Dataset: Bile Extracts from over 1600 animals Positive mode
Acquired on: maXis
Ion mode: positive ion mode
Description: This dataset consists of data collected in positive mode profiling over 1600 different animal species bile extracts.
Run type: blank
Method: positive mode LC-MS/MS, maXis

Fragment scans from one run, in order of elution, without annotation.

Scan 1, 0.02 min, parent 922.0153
135.0036=14 / 319.9665=12 / 618.2374=12 / 677.9922=15 / 789.9373=15 / 789.9924=29 /
790.9990=11 / 922.0095=999

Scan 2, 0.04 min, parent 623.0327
125.9930=38 / 287.9485=41 / 289.9446=82 / 290.9276=42 / 329.9582=42 / 331.9544=109 /
351.9568=68 / 353.9540=48 / 373.9615=48 / 393.9691=240 / 395.9622=39 / 413.9779=178 /
415.9711=163 / 455.9869=201 / 457.9830=66 / 475.9946=248 / 477.9893=383 / 478.9892=52 /
540.0059=999 / 541.0104=118 / 558.0164=365 / 623.0333=871

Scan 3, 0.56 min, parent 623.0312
269.9372=53 / 274.9346=42 / 287.9461=39 / 289.9413=72 / 331.9546=132 / 333.9517=40 /
351.9550=86 / 353.9572=46 / 373.9621=40 / 393.9694=214 / 413.9758=122 / 415.9714=144 /
455.9864=199 / 457.9858=66 / 475.9925=235 / 476.9931=39 / 477.9895=374 / 540.0057=999 /
541.0086=102 / 558.0178=355 / 559.0208=50 / 623.0331=846

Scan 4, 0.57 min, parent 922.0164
643.9928=13 / 686.6586=13 / 789.8470=15 / 789.9793=22 / 922.0168=999

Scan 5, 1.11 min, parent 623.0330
125.9933=42 / 269.9380=43 / 289.9409=67 / 291.9384=56 / 311.9506=44 / 331.9541=128 /
351.9600=82 / 353.9583=62 / 373.9648=52 / 393.9688=248 / 413.9751=152 / 415.9726=149 /
416.9626=44 / 455.9850=214 / 457.9813=69 / 475.9947=235 / 477.9890=360 / 478.9837=44 /
540.0056=999 / 541.0093=103 / 558.0156=315 / 623.0316=896

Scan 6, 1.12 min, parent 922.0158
315.8262=15 / 331.2339=15 / 431.4386=17 / 434.8754=15 / 504.8633=15 / 677.9677=20 /
789.9487=32 / 790.0032=59 / 922.0155=999

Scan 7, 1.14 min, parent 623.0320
269.9368=52 / 289.9459=89 / 290.9279=49 / 291.9408=51 / 311.9496=47 / 331.9541=133 /
351.9599=93 / 353.9556=50 / 373.9658=46 / 393.9708=241 / 395.9691=48 / 413.9752=155 /
415.9731=166 / 455.9871=221 / 457.9822=75 / 475.9940=227 / 477.9890=431 / 478.9865=52 /
540.0066=999 / 541.0049=115 / 558.0184=351 / 623.0315=850

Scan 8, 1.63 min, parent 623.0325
125.9952=37 / 269.9376=38 / 287.9476=41 / 289.9470=58 / 311.9466=41 / 331.9531=108 /
333.9486=43 / 351.9606=86 / 393.9693=246 / 395.9692=45 / 413.9736=158 / 415.9737=141 /
455.9850=222 / 457.9780=59 / 475.9952=249 / 477.9899=328 / 478.9801=49 / 540.0067=999 /
541.0114=122 / 558.0155=290 / 559.0181=47 / 623.0334=837

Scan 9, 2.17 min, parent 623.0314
125.9923=40 / 269.9388=53 / 287.9440=48 / 289.9443=96 / 329.9572=56 / 331.9536=125 /
351.9566=100 / 353.9530=53 / 373.9673=51 / 393.9697=238 / 413.9740=142 / 415.9730=192 /
455.9879=197 / 457.9804=76 / 475.9906=239 / 476.9969=44 / 477.9896=385 / 478.9881=59 /
540.0062=999 / 541.0070=109 / 558.0179=317 / 623.0309=919

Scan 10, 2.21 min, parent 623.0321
125.9955=44 / 287.9447=48 / 289.9420=76 / 290.9276=49 / 291.9353=42 / 331.9534=133 /
351.9628=83 / 353.9585=62 / 393.9673=208 / 395.9644=40 / 413.9774=135 / 415.9728=159 /
455.9847=157 / 457.9850=67 / 475.9954=230 / 477.9876=389 / 478.9886=47 / 540.0063=979 /
541.0095=127 / 558.0158=341 / 559.0208=38 / 623.0310=999

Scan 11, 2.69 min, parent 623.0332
125.9951=42 / 269.9382=43 / 289.9433=71 / 290.9297=49 / 291.9382=46 / 331.9521=123 /
351.9583=118 / 353.9579=65 / 373.9674=65 / 391.9773=45 / 393.9691=213 / 413.9761=145 /
415.9729=164 / 455.9878=243 / 457.9857=65 / 475.9922=228 / 477.9904=424 / 540.0044=999 /
541.0087=129 / 558.0164=331 / 559.0149=47 / 623.0306=890

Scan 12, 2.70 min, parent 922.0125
301.0723=240 / 302.0778=33 / 303.0644=19 / 502.7277=14 / 677.9799=28 / 789.9945=26 /
804.1736=15 / 852.0064=15 / 922.0164=999

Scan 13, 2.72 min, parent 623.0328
269.9372=43 / 287.9467=45 / 289.9436=78 / 290.9312=53 / 291.9367=43 / 329.9583=45 /
331.9548=151 / 351.9538=67 / 352.9459=43 / 393.9679=196 / 395.9648=50 / 413.9760=141 /
415.9720=148 / 455.9870=193 / 457.9822=64 / 475.9931=225 / 477.9917=385 / 478.9829=56 /
540.0049=999 / 541.0092=114 / 558.0165=332 / 623.0287=880

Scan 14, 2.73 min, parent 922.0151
300.9707=15 / 301.0742=76 / 302.0794=26 / 303.0677=19 / 566.9506=18 / 677.9678=18 /
790.0119=39 / 790.9008=14 / 790.9913=22 / 922.0153=999

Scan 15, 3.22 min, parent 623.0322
269.9395=49 / 289.9388=71 / 290.9279=50 / 291.9393=49 / 292.9260=48 / 331.9531=129 /
351.9570=83 / 353.9512=71 / 373.9637=44 / 393.9689=206 / 395.9624=48 / 413.9731=151 /
415.9766=135 / 455.9873=212 / 457.9871=48 / 475.9940=215 / 477.9876=345 / 478.9810=43 /
540.0045=999 / 541.0097=97 / 558.0182=308 / 623.0325=864

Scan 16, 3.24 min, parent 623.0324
287.9467=38 / 289.9386=65 / 291.9343=39 / 311.9492=37 / 329.9578=50 / 331.9514=123 /
351.9584=82 / 353.9562=60 / 373.9621=56 / 393.9715=162 / 413.9773=144 / 415.9691=132 /
455.9855=209 / 457.9788=61 / 475.9939=239 / 477.9887=410 / 478.9906=62 / 540.0061=982 /
541.0084=129 / 558.0168=360 / 559.0217=53 / 623.0322=999

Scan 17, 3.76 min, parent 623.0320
287.9497=40 / 289.9440=58 / 290.9211=38 / 291.9388=54 / 331.9516=103 / 351.9608=62 /
353.9587=65 / 373.9677=38 / 393.9719=222 / 411.9859=39 / 413.9735=122 / 415.9754=130 /
455.9854=192 / 457.9855=67 / 475.9937=210 / 477.9877=391 / 478.9928=41 / 539.8939=55 /
540.0052=999 / 541.0087=110 / 558.0173=401 / 623.0312=947

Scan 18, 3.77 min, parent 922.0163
404.4583=16 / 677.9705=31 / 706.9440=15 / 731.6411=16 / 789.8452=15 / 789.9821=46 /
922.0113=999

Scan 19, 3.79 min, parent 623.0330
287.9475=60 / 289.9457=72 / 290.9337=48 / 331.9549=135 / 349.9633=46 / 351.9610=85 /
353.9544=43 / 373.9625=54 / 393.9709=182 / 395.9622=57 / 413.9771=133 / 415.9723=162 /
416.9637=53 / 455.9862=189 / 457.9816=63 / 475.9937=237 / 477.9840=383 / 478.9924=58 /
540.0065=999 / 541.0099=137 / 558.0176=363 / 623.0307=996

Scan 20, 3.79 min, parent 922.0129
156.0696=20 / 301.1364=27 / 305.1709=19 / 369.0616=17 / 421.2303=18 / 453.9560=18 /
565.9885=16 / 657.9489=18 / 677.9625=25 / 789.9708=31 / 922.0145=999

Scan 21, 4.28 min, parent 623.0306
269.9343=48 / 287.9461=41 / 289.9418=77 / 290.9291=44 / 291.9372=52 / 331.9531=110 /
351.9555=67 / 354.9387=40 / 373.9651=50 / 393.9705=207 / 395.9683=53 / 413.9768=165 /
415.9713=169 / 455.9854=170 / 457.9878=79 / 475.9924=217 / 477.9917=358 / 478.9800=48 /
540.0070=999 / 541.0105=97 / 558.0167=318 / 623.0331=854

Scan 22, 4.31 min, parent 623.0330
168.0045=43 / 269.9394=49 / 287.9459=67 / 289.9445=88 / 291.9393=65 / 331.9532=150 /
351.9603=120 / 353.9530=52 / 373.9641=48 / 393.9738=219 / 413.9743=176 / 415.9750=175 /
416.9660=55 / 455.9876=202 / 457.9814=66 / 475.9958=200 / 477.9910=397 / 478.9904=64 /
540.0052=999 / 541.0052=128 / 558.0187=351 / 623.0291=999

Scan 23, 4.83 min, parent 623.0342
287.9494=55 / 289.9389=81 / 291.9352=47 / 329.9595=45 / 331.9497=87 / 333.9426=52 /
351.9586=84 / 353.9552=57 / 393.9704=199 / 395.9601=54 / 411.9817=47 / 413.9755=132 /
415.9695=135 / 455.9888=215 / 457.9807=66 / 475.9943=195 / 477.9880=347 / 478.9880=51 /
540.0041=932 / 541.0110=133 / 558.0143=339 / 623.0328=999

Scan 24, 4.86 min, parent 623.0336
125.9928=44 / 269.9366=50 / 289.9436=70 / 291.9395=49 / 331.9530=120 / 333.9499=54 /
351.9630=111 / 373.9639=44 / 393.9685=195 / 411.9890=43 / 413.9763=156 / 415.9754=137 /
455.9887=198 / 457.9821=58 / 475.9940=278 / 477.9868=421 / 478.9833=55 / 539.9011=46 /
540.0046=999 / 541.0107=147 / 558.0156=322 / 623.0302=883

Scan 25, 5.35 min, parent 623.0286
125.9944=43 / 204.9756=60 / 269.9380=52 / 287.9397=40 / 289.9416=62 / 331.9542=122 /
333.9432=51 / 351.9601=97 / 353.9542=46 / 393.9691=203 / 413.9756=144 / 415.9702=155 /
455.9920=208 / 457.9849=56 / 475.9929=215 / 477.9884=334 / 478.9826=43 / 540.0060=881 /
541.0005=131 / 558.0189=286 / 559.0273=45 / 623.0320=999

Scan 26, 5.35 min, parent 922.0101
258.9744=28 / 484.7417=32 / 589.9574=28 / 662.9977=29 / 790.0009=54 / 922.0097=999

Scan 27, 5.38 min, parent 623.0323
289.9448=69 / 290.9261=47 / 309.9482=55 / 329.9614=42 / 331.9492=158 / 351.9650=59 /
393.9708=233 / 395.9677=65 / 413.9777=162 / 415.9770=150 / 437.1924=46 / 455.9892=167 /
457.9823=97 / 475.9892=242 / 477.9895=319 / 478.9928=73 / 540.0062=999 / 541.0098=138 /
558.0147=304 / 559.0060=51 / 602.0213=47 / 623.0330=925

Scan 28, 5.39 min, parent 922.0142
152.9410=28 / 184.0776=31 / 218.9798=30 / 402.0664=31 / 437.1893=176 / 438.1803=40 /
677.9705=65 / 860.0776=29 / 922.0073=999

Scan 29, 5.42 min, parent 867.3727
437.1970=28 / 453.1665=999 / 454.1723=254 / 455.1668=122 / 456.1616=34

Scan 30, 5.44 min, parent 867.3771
134.9704=47 / 248.1414=49 / 320.8294=47 / 437.1163=47 / 437.1976=55 / 438.1685=49 /
453.0787=67 / 453.1656=999 / 454.1636=191 / 455.1611=161 / 607.5587=52 / 632.4244=60

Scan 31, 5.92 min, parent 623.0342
204.9758=55 / 287.9480=71 / 289.9423=121 / 290.9280=57 / 329.9662=60 / 331.9554=131 /
351.9546=104 / 353.9560=59 / 393.9692=295 / 395.9621=69 / 413.9734=203 / 415.9689=210 /
455.9892=237 / 457.9821=92 / 475.9907=222 / 477.9903=455 / 478.9849=63 / 540.0052=999 /
541.0107=146 / 558.0177=389 / 559.0206=57 / 623.0319=941

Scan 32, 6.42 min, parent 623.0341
125.9930=50 / 269.9389=69 / 289.9421=70 / 291.9397=52 / 331.9534=159 / 351.9600=81 /
352.9414=60 / 353.9533=84 / 393.9685=204 / 413.9798=147 / 415.9652=117 / 455.9884=254 /
457.9825=67 / 475.9891=241 / 477.9891=385 / 478.9807=51 / 493.9982=49 / 540.0070=999 /
541.0095=111 / 558.0179=326 / 559.0016=50 / 623.0323=880

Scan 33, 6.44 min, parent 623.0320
267.9410=64 / 287.9476=58 / 290.9241=96 / 291.9388=55 / 329.9625=68 / 331.9549=158 /
333.9507=85 / 353.9545=73 / 393.9705=242 / 413.9792=127 / 415.9726=179 / 455.9882=200 /
457.9892=76 / 475.9943=202 / 477.9921=442 / 478.9838=71 / 540.0060=999 / 541.0038=112 /
557.9415=57 / 558.0147=302 / 559.0205=63 / 623.0323=950

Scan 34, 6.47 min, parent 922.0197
135.0024=98 / 175.0388=68 / 184.0728=68 / 301.1375=415 / 302.1452=171 / 361.8829=51 /
605.5417=112 / 752.4945=52 / 790.0099=80 / 810.5597=73 / 922.0193=999

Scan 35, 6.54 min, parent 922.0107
135.0006=107 / 184.0767=48 / 255.1930=44 / 257.0344=39 / 270.9762=47 / 301.1088=38 /
301.1430=279 / 302.1607=55 / 303.1355=37 / 453.0922=37 / 504.3853=41 / 565.9600=42 /
627.5372=57 / 749.5164=36 / 751.5227=43 / 790.0000=36 / 808.5697=51 / 810.5748=37 /
840.4845=37 / 922.0146=999

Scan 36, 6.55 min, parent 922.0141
146.9840=205 / 200.9620=44 / 256.9624=50 / 282.9861=48 / 301.1426=274 / 302.1429=76 /
374.0654=48 / 466.2433=46 / 478.8206=50 / 503.3309=73 / 505.3527=54 / 506.3182=45 /
622.2648=50 / 625.4823=52 / 711.5032=45 / 751.4990=50 / 789.9980=96 / 922.0151=999

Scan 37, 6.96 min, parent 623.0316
274.9292=55 / 287.9535=65 / 289.9445=85 / 290.9253=61 / 291.9433=64 / 329.9602=54 /
331.9505=149 / 351.9630=107 / 393.9733=248 / 395.9721=52 / 413.9749=147 / 415.9739=152 /
455.9879=257 / 457.9845=65 / 475.9942=249 / 477.9897=433 / 478.9770=53 / 495.9987=57 /
540.0070=999 / 541.0077=181 / 558.0137=397 / 623.0322=954

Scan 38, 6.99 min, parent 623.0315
247.9351=63 / 269.9378=70 / 289.9387=78 / 331.9533=155 / 333.9498=57 / 349.9506=51 /
351.9574=64 / 353.9541=69 / 373.9535=63 / 393.9279=78 / 393.9698=227 / 413.9726=148 /
415.9678=138 / 455.9839=177 / 457.9791=89 / 475.9901=246 / 477.9904=393 / 539.9160=84 /
540.0066=999 / 541.0053=121 / 558.0150=418 / 623.0340=920

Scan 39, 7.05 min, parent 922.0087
146.9780=133 / 301.1533=98 / 568.8694=50 / 605.5576=60 / 614.4800=48 / 625.4653=70 /
625.5485=66 / 627.5349=59 / 724.5108=48 / 751.5307=87 / 772.0893=52 / 784.5839=66 /
808.5846=84 / 809.5879=53 / 810.5865=147 / 922.0164=999

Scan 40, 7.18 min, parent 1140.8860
146.9854=338 / 165.0003=65 / 184.0648=50 / 605.5506=60 / 627.5388=117 / 628.5366=79 /
749.5053=65 / 751.5201=323 / 752.5134=112 / 753.5456=79 / 808.5915=143 / 809.6035=140 /
809.6525=68 / 810.3433=56 / 810.4176=53 / 810.4884=254 / 810.5964=999 / 811.5158=133 /
811.6049=775 / 812.5892=126 / 940.5734=58

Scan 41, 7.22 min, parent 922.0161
135.0041=60 / 146.9948=122 / 184.0821=96 / 200.9548=86 / 232.0852=55 / 301.1442=67 /
325.0063=100 / 337.2756=100 / 341.2774=57 / 504.2803=56 / 590.7725=60 / 627.5389=57 /
628.5270=68 / 751.4706=98 / 751.5214=102 / 810.5859=139 / 811.5510=56 / 922.0194=999

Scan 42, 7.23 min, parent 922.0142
146.9827=843 / 184.0697=744 / 260.9561=374 / 378.8925=271 / 502.3344=318 / 504.3175=314 /
626.5333=366 / 627.5181=370 / 751.4960=322 / 783.5850=299 / 796.5917=310 / 808.5733=358 /
809.6095=314 / 810.6080=999 / 811.6073=589

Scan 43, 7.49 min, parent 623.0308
274.9347=63 / 289.9402=118 / 290.9266=87 / 291.9391=75 / 329.9506=78 / 331.9557=190 /
333.9508=75 / 351.9666=115 / 353.9523=68 / 393.9617=218 / 395.9698=59 / 413.9733=197 /
415.9400=55 / 415.9745=192 / 455.9845=194 / 457.9802=57 / 475.9912=256 / 477.9854=453 /
540.0039=999 / 541.0134=142 / 558.0166=234 / 623.0308=831

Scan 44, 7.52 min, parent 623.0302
184.0727=58 / 269.9367=72 / 274.9251=59 / 289.9437=76 / 311.9442=59 / 331.9527=110 /
351.9623=107 / 353.9551=82 / 391.9803=56 / 393.9725=228 / 411.9709=57 / 413.9727=199 /
415.9670=172 / 455.9872=209 / 457.9845=73 / 475.9946=227 / 477.9888=381 / 539.9039=83 /
540.0062=999 / 541.0074=117 / 558.0198=374 / 623.0344=844

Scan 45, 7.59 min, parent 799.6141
146.9835=102 / 184.0741=999 / 185.0781=61 / 198.0901=46 / 627.5314=31 / 751.5164=37 /
788.6191=65 / 789.6156=39 / 796.5881=30 / 797.5945=28

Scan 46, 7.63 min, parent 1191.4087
140.0728=53 / 146.9857=171 / 184.0751=999 / 185.0793=95 / 198.0912=62 / 467.2649=47 /
605.5627=47 / 751.4800=131 / 751.5276=174 / 752.4953=50 / 752.5595=46 / 782.5203=59 /
784.5815=117 / 788.6117=175 / 789.5680=56 / 808.5826=134 / 809.6193=93 / 810.5997=597 /
811.4135=46 / 811.5202=103 / 811.6014=273 / 812.5911=77

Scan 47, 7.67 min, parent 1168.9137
146.9833=74 / 605.5512=25 / 627.5306=82 / 628.5342=35 / 751.5259=203 / 752.5270=93 /
753.5349=26 / 808.5873=91 / 809.5892=51 / 810.5978=999 / 811.6016=500 / 812.6086=125 /
813.6043=28

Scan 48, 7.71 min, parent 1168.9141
146.9832=91 / 605.5541=21 / 627.5287=82 / 628.5369=31 / 751.5273=208 / 752.5276=96 /
753.5303=25 / 808.5808=89 / 809.5908=38 / 810.5995=999 / 811.6024=528 / 812.6075=143 /
813.6125=27

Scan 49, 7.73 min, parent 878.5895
146.9822=829 / 184.0746=64 / 265.2496=104 / 381.2914=276 / 382.3036=87 / 605.5462=197 /
606.5414=138 / 625.4887=73 / 627.4254=88 / 627.5346=469 / 628.5347=239 / 751.5259=679 /
752.4673=70 / 752.5251=188 / 753.5558=122 / 808.5698=133 / 809.5068=70 / 809.5710=74 /
810.4109=89 / 810.5956=999 / 811.6097=576 / 812.6147=125

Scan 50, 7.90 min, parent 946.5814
104.1076=63 / 146.9853=420 / 163.1437=63 / 324.9940=119 / 342.8944=72 / 601.5144=59 /
605.5277=97 / 627.4767=116 / 627.5365=284 / 628.4127=70 / 628.5312=167 / 629.5408=113 /
751.4208=132 / 751.4698=222 / 751.5234=418 / 752.5169=195 / 808.4417=74 / 809.5877=82 /
810.5996=999 / 811.5972=613 / 812.5354=92 / 812.5931=126

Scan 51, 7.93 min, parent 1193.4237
146.9822=107 / 184.0743=999 / 185.0806=60 / 627.5330=179 / 628.5423=55 / 725.5046=51 /
751.5102=184 / 752.5322=82 / 782.5739=87 / 784.5726=96 / 785.5850=54 / 788.5185=43 /
788.6147=304 / 789.6088=129 / 796.5466=44 / 808.5798=100 / 809.5772=77 / 810.6066=690 /
811.5118=75 / 811.6062=368 / 812.6004=85 / 922.6396=43

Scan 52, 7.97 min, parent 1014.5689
146.9447=58 / 146.9812=329 / 184.0731=188 / 362.9240=54 / 538.8730=55 / 605.5491=97 /
625.4996=76 / 627.4747=97 / 627.5150=131 / 628.4984=78 / 629.5554=61 / 751.4504=126 /
751.5262=228 / 752.5362=124 / 752.5753=90 / 808.5143=67 / 808.5973=59 / 810.2958=61 /
810.6060=999 / 811.5488=243 / 811.6178=412 / 812.5820=80

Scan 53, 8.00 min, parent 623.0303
168.0089=91 / 245.9458=79 / 289.9512=83 / 331.9546=149 / 351.9600=119 / 353.9564=98 /
393.9708=252 / 413.9730=146 / 415.9758=222 / 455.9913=273 / 457.9893=120 / 475.9967=199 /
477.9146=56 / 477.9871=461 / 478.9934=57 / 540.0042=826 / 540.9684=75 / 541.0178=121 /
557.9672=59 / 558.0181=395 / 559.0170=77 / 623.0322=999

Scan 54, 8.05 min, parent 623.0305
269.9369=54 / 287.9537=56 / 289.9417=120 / 331.9560=124 / 333.9506=70 / 351.9552=111 /
352.9454=52 / 373.9651=63 / 393.9754=203 / 395.9274=52 / 413.9698=125 / 415.9669=204 /
455.9916=220 / 457.9858=126 / 475.9908=167 / 477.9872=361 / 478.9780=90 / 520.0031=83 /
540.0067=999 / 540.9938=116 / 558.0175=265 / 623.0311=686

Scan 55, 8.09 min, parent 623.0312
274.9331=58 / 287.9405=91 / 289.9433=102 / 291.9368=76 / 331.9467=103 / 349.9681=69 /
354.9471=66 / 371.9758=63 / 393.9646=320 / 395.9595=68 / 413.9627=89 / 415.9710=191 /
455.9855=169 / 457.9813=82 / 475.9926=238 / 477.9301=85 / 477.9841=296 / 539.9194=106 /
540.0059=902 / 540.9999=133 / 558.0131=404 / 623.0295=999

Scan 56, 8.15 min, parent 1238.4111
146.9878=51 / 751.5280=45 / 752.5638=45 / 785.5720=47 / 788.6226=47 / 797.6046=61 /
808.6046=75 / 809.5923=56 / 810.4527=121 / 810.6027=999 / 811.4436=58 / 811.5990=648 /
812.5025=50 / 812.5676=160 / 812.6069=230 / 813.6379=65 / 836.6386=45 / 868.5579=61 /
878.5895=94 / 879.5688=49 / 879.6426=49

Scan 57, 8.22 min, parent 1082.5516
146.9833=259 / 184.0644=147 / 627.5354=182 / 628.4811=64 / 628.5589=78 / 749.5115=54 /
751.5206=280 / 752.5185=121 / 753.5075=70 / 784.5207=54 / 784.5579=65 / 808.5814=90 /
809.5389=77 / 809.5879=93 / 810.4852=125 / 810.6043=999 / 811.5847=526 / 812.5554=102 /
812.6097=175 / 878.5331=67 / 878.5977=94 / 879.6013=62

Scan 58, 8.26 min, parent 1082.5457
137.1311=43 / 146.9843=263 / 605.5108=52 / 605.5546=47 / 627.5253=110 / 628.5327=120 /
751.4605=64 / 751.5349=199 / 752.5360=90 / 782.5758=45 / 804.8118=49 / 809.5034=46 /
809.5926=64 / 810.4982=107 / 810.6039=999 / 811.5090=84 / 811.5974=413 / 812.4877=78 /
812.5989=163 / 813.6090=46 / 836.6459=47 / 878.5970=67

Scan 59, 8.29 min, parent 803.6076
146.9819=107 / 184.0744=999 / 185.0779=87 / 186.0781=30 / 198.0896=106 / 628.5419=24

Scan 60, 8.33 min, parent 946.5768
146.9840=671 / 336.9304=53 / 605.4843=46 / 605.5464=133 / 627.4619=83 / 627.5330=350 /
628.5239=118 / 749.5005=58 / 751.4477=89 / 751.5289=255 / 752.5342=240 / 808.5725=80 /
809.4959=48 / 809.5958=82 / 810.3359=47 / 810.5204=279 / 810.5960=999 / 811.4563=49 /
811.5161=110 / 811.6014=636 / 812.4399=48 / 812.5896=201

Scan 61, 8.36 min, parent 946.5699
146.9840=368 / 184.0766=29 / 200.9503=46 / 526.3273=47 / 605.4877=58 / 605.5460=139 /
606.5372=38 / 627.5323=359 / 628.5351=92 / 629.5400=57 / 751.4102=56 / 751.5261=369 /
752.5297=152 / 753.5066=87 / 808.5003=42 / 808.5817=59 / 809.5266=37 / 810.4052=50 /
810.5995=999 / 811.6017=538 / 812.6006=138 / 813.5999=38

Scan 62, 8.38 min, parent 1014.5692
146.9840=480 / 184.0475=83 / 184.0697=44 / 200.9596=63 / 404.9156=43 / 605.5301=68 /
627.4440=49 / 627.5234=324 / 628.5171=87 / 629.5560=45 / 751.5303=415 / 752.4772=111 /
752.5309=294 / 753.5111=51 / 808.5522=105 / 809.6536=49 / 810.6039=999 / 811.4498=72 /
811.6116=682 / 812.4861=50 / 812.6185=197 / 878.4979=49

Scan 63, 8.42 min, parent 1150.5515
147.9902=91 / 184.0706=81 / 226.9524=56 / 605.5659=52 / 627.5547=187 / 628.5492=51 /
751.3833=69 / 751.5320=157 / 752.5203=86 / 808.5790=62 / 810.4207=58 / 810.5005=164 /
810.5975=999 / 811.5161=231 / 811.6000=592 / 812.6170=205 / 878.5600=112 / 878.6062=147
